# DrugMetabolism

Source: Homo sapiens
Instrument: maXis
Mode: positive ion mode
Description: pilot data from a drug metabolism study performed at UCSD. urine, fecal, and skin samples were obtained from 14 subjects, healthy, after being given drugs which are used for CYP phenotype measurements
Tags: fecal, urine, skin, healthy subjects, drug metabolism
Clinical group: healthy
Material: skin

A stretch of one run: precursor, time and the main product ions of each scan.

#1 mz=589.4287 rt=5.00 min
        MZ         RA
    99.076          1
   133.086          1
   163.073          1
   252.159          1
   325.136          1
   325.211          1
   395.363          1
   400.257          1
   409.352          4
   410.353          2
   411.350          1
   413.375          1
   427.367          1
   467.200          1
   509.403          1
   510.418          1
   587.383          1
   589.429        100

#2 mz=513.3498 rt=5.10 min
        MZ         RA
    89.056         19
   115.065         35
   116.076         21
   117.087         39
   149.054         26
   156.088         20
   157.100         23
   185.119         28
   187.138         19
   214.142         18
   231.155         25
   297.177         27
   360.240         17
   391.142         27
   397.280         23
   511.318         42
   511.828         34
   513.352        100

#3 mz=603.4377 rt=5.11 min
        MZ         RA
   173.075          4
   177.109          4
   207.139          5
   229.141          4
   287.161          3
   292.193          3
   292.221          3
   305.079          3
   311.220          3
   342.338          3
   365.135         10
   427.368          6
   460.299          4
   600.428          8
   600.891          5
   601.367         13
   601.432          9
   603.438        100

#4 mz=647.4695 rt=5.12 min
        MZ         RA
   105.029          3
   159.093          3
   161.095          3
   175.151          3
   204.185          3
   311.256          3
   331.358          3
   337.106         57
   337.162          3
   338.110          7
   466.396          3
   525.210          3
   643.176          3
   644.383          3
   644.886          3
   645.397         10
   645.444         10
   647.470        100

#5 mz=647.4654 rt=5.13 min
        MZ         RA
   115.078          2
   133.092          2
   175.083          2
   217.107          2
   244.169          2
   250.148          2
   295.688          2
   317.144          2
   337.103         28
   338.110          6
   629.427          2
   644.442          2
   644.895          3
   645.333          2
   645.409          9
   645.445          6
   645.925          2
   647.468        100

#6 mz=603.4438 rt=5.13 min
        MZ         RA
   102.062          2
   109.064          2
   124.078          2
   127.069          2
   134.089          2
   155.099          2
   333.164          2
   356.248          2
   365.137          9
   366.136          5
   437.325          3
   535.281          3
   600.355          2
   600.390          3
   601.219          3
   601.412          8
   601.877          2
   603.438        100

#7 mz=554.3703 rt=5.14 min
        MZ         RA
    89.052          3
   133.080          4
   230.133          2
   259.137          2
   299.058          2
   309.213          3
   327.184          2
   353.348          2
   506.357          2
   539.386          2
   549.148          2
   551.302          3
   551.386          4
   551.638         14
   551.831          3
   551.980          2
   552.340          5
   554.374        100

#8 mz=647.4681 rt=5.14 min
        MZ         RA
    80.048          2
   124.085          2
   188.100          2
   250.124          4
   293.163          3
   300.224          2
   305.134          3
   330.873          3
   337.103         48
   338.100          6
   439.303          3
   590.751          3
   605.841          2
   631.417          2
   633.403          2
   644.433          4
   645.408         12
   647.469        100

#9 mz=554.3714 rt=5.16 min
        MZ         RA
    87.047          2
   117.087          4
   133.087          6
   159.141          3
   249.139          2
   253.110          2
   271.157          2
   283.260          3
   303.138          2
   471.272          2
   493.256          2
   493.333          2
   493.402          2
   548.338          2
   551.307          2
   551.632         10
   552.636          7
   554.374        100

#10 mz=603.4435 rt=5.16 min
        MZ         RA
   183.041          2
   283.303          2
   287.176          2
   289.152          2
   335.244          2
   351.213          3
   361.732          3
   365.136          6
   396.143          2
   416.225          2
   416.265          2
   521.385          2
   600.412          4
   601.257          2
   601.312          3
   601.374          9
   601.856          2
   603.443        100

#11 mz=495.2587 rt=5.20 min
        MZ         RA
    89.055         13
    99.107          7
   101.057          7
   133.084          9
   175.138          7
   177.115          7
   257.253         10
   283.171          8
   393.182          7
   413.319         14
   414.312          7
   439.199         10
   441.212         17
   477.355          6
   493.253          8
   493.316         15
   493.358         17
   495.255        100

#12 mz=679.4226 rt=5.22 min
        MZ         RA
    89.058          3
   245.136          2
   283.268          3
   295.154          2
   337.108         10
   338.106          3
   365.139         34
   366.137          7
   661.402          2
   676.394          2
   676.457          6
   676.946          5
   677.230         14
   677.368          5
   677.480        100
   679.429         54

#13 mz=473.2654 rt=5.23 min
        MZ         RA
   179.068          3
   195.128          5
   271.244          3
   334.136          3
   369.313          3
   372.164          3
   411.330         12
   412.327          7
   417.207          6
   421.347          3
   437.358          3
   438.363          3
   454.337          3
   455.343          3
   456.317          3
   471.241         15
   471.343         69
   473.265        100

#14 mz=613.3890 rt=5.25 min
        MZ         RA
    83.084          3
    89.055         12
   133.082         12
   149.057          3
   177.109         14
   221.141          3
   283.263         14
   284.263          3
   285.263          3
   415.263          2
   602.894          2
   610.363          3
   610.433          2
   610.914          6
   611.329          3
   611.411         12
   611.471         13
   613.386        100

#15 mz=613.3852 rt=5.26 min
        MZ         RA
    89.057         12
    91.071          5
   133.086         10
   157.164          6
   177.107          8
   197.223          8
   217.124          5
   261.186          5
   279.192          5
   283.262         16
   285.277          7
   371.230         10
   397.676          6
   592.418          5
   593.453          6
   611.421         19
   611.473         13
   613.391        100

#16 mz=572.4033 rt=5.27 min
        MZ         RA
    81.026          6
   117.088         12
   133.081          6
   157.101         15
   175.131         14
   186.123         16
   215.145          8
   233.174         11
   244.170         10
   291.214          6
   331.215          5
   337.105          6
   393.364          5
   447.293          5
   569.360        100
   569.441          6
   569.860         89
   570.368         39

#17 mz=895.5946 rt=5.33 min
        MZ         RA
   144.075          2
   371.199          2
   424.299          2
   436.292          2
   463.277          2
   559.286          3
   810.545          2
   871.049          2
   891.555          5
   891.640          3
   892.566          4
   892.617          4
   893.072          5
   893.302          2
   893.545          6
   893.637          2
   894.049          4
   895.597        100

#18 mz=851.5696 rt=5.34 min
        MZ         RA
   123.056          2
   191.067          3
   199.118          2
   435.201          2
   573.836          2
   708.902          2
   769.629          3
   847.472          2
   847.549          6
   847.567          6
   848.449          5
   848.539         24
   848.618          3
   848.681          3
   849.046         22
   849.554         15
   850.049          4
   851.570        100

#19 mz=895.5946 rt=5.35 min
        MZ         RA
    95.080         10
   211.094          9
   283.264          8
   371.214          9
   477.330          8
   589.308         13
   633.528          8
   670.929         10
   697.479          8
   818.952          8
   865.619          9
   868.610          8
   891.569          8
   892.467          8
   892.556         18
   893.615         17
   894.036         15
   895.590        100

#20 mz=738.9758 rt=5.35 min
        MZ         RA
   133.083          4
   221.138          4
   283.264          7
   365.135          4
   395.240          6
   556.458          7
   574.466         14
   735.389          7
   735.437          8
   735.484          6
   735.522          8
   735.991         19
   736.398         38
   736.489         17
   736.523         17
   736.899         14
   737.421         15
   738.979        100

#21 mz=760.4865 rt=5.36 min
        MZ         RA
    89.052          7
   133.085          7
   188.100          4
   283.266          6
   337.119          4
   367.173          4
   445.234          5
   639.874          4
   757.429          5
   757.494          7
   757.537          6
   757.572          5
   758.009         18
   758.416         48
   758.522         22
   758.749          6
   758.912         25
   760.490        100

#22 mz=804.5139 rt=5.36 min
        MZ         RA
    99.079          5
   227.191          6
   278.159          5
   283.263         13
   284.260          5
   366.143          5
   445.220          4
   561.420          4
   738.476          6
   800.539          4
   801.384          5
   801.516         12
   802.025          5
   802.481          6
   802.527          8
   802.582         11
   802.964          6
   804.514        100

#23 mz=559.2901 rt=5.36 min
        MZ         RA
    87.036          3
    89.054          6
   101.091          3
   108.084          3
   115.072          8
   137.103          5
   166.090          3
   175.133          4
   249.155          3
   257.145          2
   261.143          3
   319.257          3
   479.402          4
   536.289          3
   556.396          4
   557.354          5
   557.460          3
   559.286        100

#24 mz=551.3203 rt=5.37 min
        MZ         RA
    89.055          1
   133.083          1
   167.099          1
   234.964          1
   308.118          1
   449.264          1
   450.263          2
   451.268          2
   477.241          2
   478.252          2
   495.251          2
   548.349          2
   548.420          1
   549.234          1
   549.307         12
   549.374          4
   549.427          2
   551.320        100

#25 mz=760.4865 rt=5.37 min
        MZ         RA
   133.084          3
   166.085          3
   177.116          3
   255.149          2
   279.275          2
   283.262          8
   284.268          3
   313.310          4
   365.135          3
   547.337          2
   741.527          2
   749.481          3
   757.465          2
   758.012          3
   758.420          5
   758.515         11
   758.911          4
   760.487        100

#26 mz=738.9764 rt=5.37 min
        MZ         RA
   133.083         12
   137.183          4
   283.263          8
   337.099          4
   421.366          4
   556.458          6
   574.465         16
   735.392          5
   735.469          7
   735.527         10
   735.991         11
   736.403         30
   736.511         14
   736.897         20
   736.992          8
   737.384          7
   737.432          5
   738.972        100

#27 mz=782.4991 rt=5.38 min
        MZ         RA
    79.049          4
   144.072          4
   210.114          8
   227.138          5
   242.207          5
   366.142          6
   465.406          5
   644.381          7
   702.348          5
   749.996          5
   778.494          9
   779.423         10
   779.549        100
   780.007         16
   780.466         11
   780.549         37
   780.935         11
   782.494         59

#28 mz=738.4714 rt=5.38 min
        MZ         RA
    89.058          2
   134.085          2
   149.057          2
   177.112          5
   188.096          2
   210.116          3
   337.102          5
   423.279          3
   727.493          3
   732.544          2
   735.390          4
   735.521         22
   735.934          4
   735.997          8
   736.394          8
   736.500         19
   736.893          6
   738.472        100

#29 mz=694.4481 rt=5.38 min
        MZ         RA
    85.096          3
    89.053          4
   133.084          4
   134.085          2
   188.105          3
   210.117          2
   265.164          4
   276.156          3
   283.256          3
   379.147          2
   691.369         12
   691.446          3
   691.504          6
   691.968          6
   692.377         22
   692.488          5
   692.870          8
   694.450        100

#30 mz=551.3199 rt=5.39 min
        MZ         RA
   109.087          4
   117.079          3
   157.008          5
   162.904          3
   163.079          3
   230.142          3
   261.105          2
   335.227          3
   337.094          3
   449.250          4
   450.255          2
   455.341          3
   537.444          3
   548.422          5
   549.299         23
   549.376          8
   549.785          3
   551.318        100
